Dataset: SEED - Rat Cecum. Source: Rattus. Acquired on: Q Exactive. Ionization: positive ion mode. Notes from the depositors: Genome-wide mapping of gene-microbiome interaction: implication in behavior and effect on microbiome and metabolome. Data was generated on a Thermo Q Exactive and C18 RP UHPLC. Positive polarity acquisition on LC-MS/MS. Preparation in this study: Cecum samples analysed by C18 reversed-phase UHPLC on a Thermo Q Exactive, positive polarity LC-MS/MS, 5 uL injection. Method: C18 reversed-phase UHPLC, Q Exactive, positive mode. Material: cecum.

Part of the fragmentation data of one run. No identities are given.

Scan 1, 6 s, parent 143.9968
* '84.960': 100
* '97.008': 9
* '102.948': 7
* '102.970': 17
* '120.024': 22
* '120.981': 6
* '122.019': 23

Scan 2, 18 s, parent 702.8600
* '90.977': 51
* '158.964': 63
* '169.986': 5
* '226.951': 100
* '362.926': 13

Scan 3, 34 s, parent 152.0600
* '70.942': 14
* '74.090': 2
* '88.953': 3
* '92.900': 4
* '110.035': 5
* '111.968': 25
* '128.045': 3
* '128.986': 4
* '129.979': 11
* '134.061': 4
* '152.057': 100

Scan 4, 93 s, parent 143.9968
* '84.960': 100
* '97.008': 9
* '102.970': 16
* '120.023': 31
* '120.981': 4
* '122.019': 29

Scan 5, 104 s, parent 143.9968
* '84.960': 100
* '97.008': 10
* '102.970': 18
* '120.024': 31
* '120.981': 5
* '121.966': 5
* '122.019': 27

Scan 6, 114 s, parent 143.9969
* '84.960': 100
* '97.008': 10
* '102.970': 20
* '120.024': 32
* '120.981': 6
* '121.966': 5
* '122.019': 34

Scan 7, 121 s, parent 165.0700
* '55.935': 6
* '90.009': 7
* '120.081': 29
* '138.138': 6
* '142.967': 87
* '165.070': 100

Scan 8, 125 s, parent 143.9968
* '84.960': 100
* '97.008': 13
* '102.970': 21
* '120.023': 30
* '120.981': 6
* '122.019': 35

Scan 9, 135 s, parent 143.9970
* '84.960': 100
* '97.008': 12
* '102.970': 17
* '120.023': 33
* '120.981': 5
* '121.966': 4
* '122.019': 35

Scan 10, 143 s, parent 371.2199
* '53.902': 7
* '70.066': 8
* '76.011': 6
* '84.081': 11
* '86.097': 15
* '92.883': 6
* '96.883': 6
* '100.033': 7
* '140.838': 6
* '211.795': 6
* '298.796': 7
* '371.219': 100

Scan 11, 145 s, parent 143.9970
* '84.960': 100
* '97.008': 14
* '102.013': 5
* '102.970': 16
* '120.024': 44
* '122.019': 45

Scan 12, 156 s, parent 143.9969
* '84.960': 100
* '97.007': 13
* '102.970': 18
* '120.024': 40
* '120.981': 7
* '121.967': 8
* '122.019': 49

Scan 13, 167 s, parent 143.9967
* '84.960': 100
* '97.008': 18
* '102.970': 21
* '120.023': 52
* '120.981': 8
* '121.966': 15
* '122.019': 55

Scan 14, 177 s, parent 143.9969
* '84.960': 100
* '97.007': 13
* '102.970': 19
* '120.023': 53
* '120.981': 7
* '121.966': 13
* '122.019': 59

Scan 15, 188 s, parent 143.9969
* '60.958': 7
* '78.997': 9
* '84.960': 100
* '97.008': 15
* '102.013': 7
* '102.970': 20
* '120.024': 57
* '120.981': 7
* '121.966': 16
* '122.019': 70

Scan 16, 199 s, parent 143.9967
* '60.958': 8
* '84.960': 100
* '97.008': 19
* '102.970': 18
* '120.023': 49
* '120.981': 6
* '121.966': 17
* '122.019': 59

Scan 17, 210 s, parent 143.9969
* '60.958': 7
* '84.960': 100
* '97.008': 16
* '102.970': 14
* '120.024': 51
* '121.966': 18
* '122.019': 65

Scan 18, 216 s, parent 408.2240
* '108.903': 7
* '136.087': 36
* '182.093': 100
* '408.224': 47

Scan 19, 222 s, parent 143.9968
* '60.958': 9
* '79.018': 4
* '84.960': 100
* '97.008': 16
* '102.970': 12
* '120.023': 39
* '121.966': 20
* '122.019': 73

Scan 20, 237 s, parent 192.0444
* '56.965': 19
* '83.976': 7
* '169.029': 53
* '187.039': 100

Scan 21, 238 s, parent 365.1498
* '231.029': 12
* '249.040': 6
* '272.018': 8
* '301.107': 43
* '319.118': 100
* '320.120': 9
* '324.123': 18
* '342.095': 8
* '342.134': 28

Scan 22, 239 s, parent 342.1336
* '231.028': 6
* '254.070': 12
* '272.018': 4
* '301.107': 36
* '319.118': 100
* '320.122': 6
* '324.123': 13
* '342.131': 21

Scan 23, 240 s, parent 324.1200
* '213.018': 9
* '231.029': 21
* '249.038': 10
* '301.107': 38
* '319.117': 100

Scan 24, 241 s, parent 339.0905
* '87.977': 12
* '90.977': 100
* '271.102': 57
* '293.085': 6
* '311.096': 4

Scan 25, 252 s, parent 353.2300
* '214.111': 23
* '232.122': 100
* '233.125': 8
* '250.133': 29

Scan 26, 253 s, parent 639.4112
* '214.111': 10
* '232.122': 50
* '250.132': 16
* '257.117': 8
* '275.128': 27
* '293.137': 5
* '353.247': 18
* '371.258': 100
* '372.261': 11
* '389.268': 20
* '396.253': 7
* '414.264': 10
* '439.259': 21

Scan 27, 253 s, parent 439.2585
* '214.111': 17
* '232.122': 97
* '233.125': 5
* '250.132': 35
* '257.117': 9
* '275.127': 38
* '293.138': 7
* '353.247': 16
* '371.258': 100
* '372.262': 12
* '389.268': 20
* '414.264': 4

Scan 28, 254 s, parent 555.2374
* '62.982': 29
* '87.977': 9
* '102.974': 10
* '105.004': 100
* '127.970': 37
* '144.996': 6
* '187.018': 29
* '285.116': 9
* '286.100': 43
* '289.113': 19
* '311.095': 91
* '312.099': 7
* '329.106': 12

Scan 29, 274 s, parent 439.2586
* '51.016': 5
* '232.122': 100
* '250.132': 26
* '257.119': 8
* '275.128': 36
* '353.245': 10
* '371.258': 85
* '389.268': 14

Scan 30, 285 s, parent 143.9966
* '60.958': 10
* '62.929': 14
* '79.018': 11
* '84.960': 63
* '97.007': 11
* '102.970': 11
* '103.955': 14
* '120.024': 26
* '120.965': 6
* '121.966': 100
* '122.019': 57
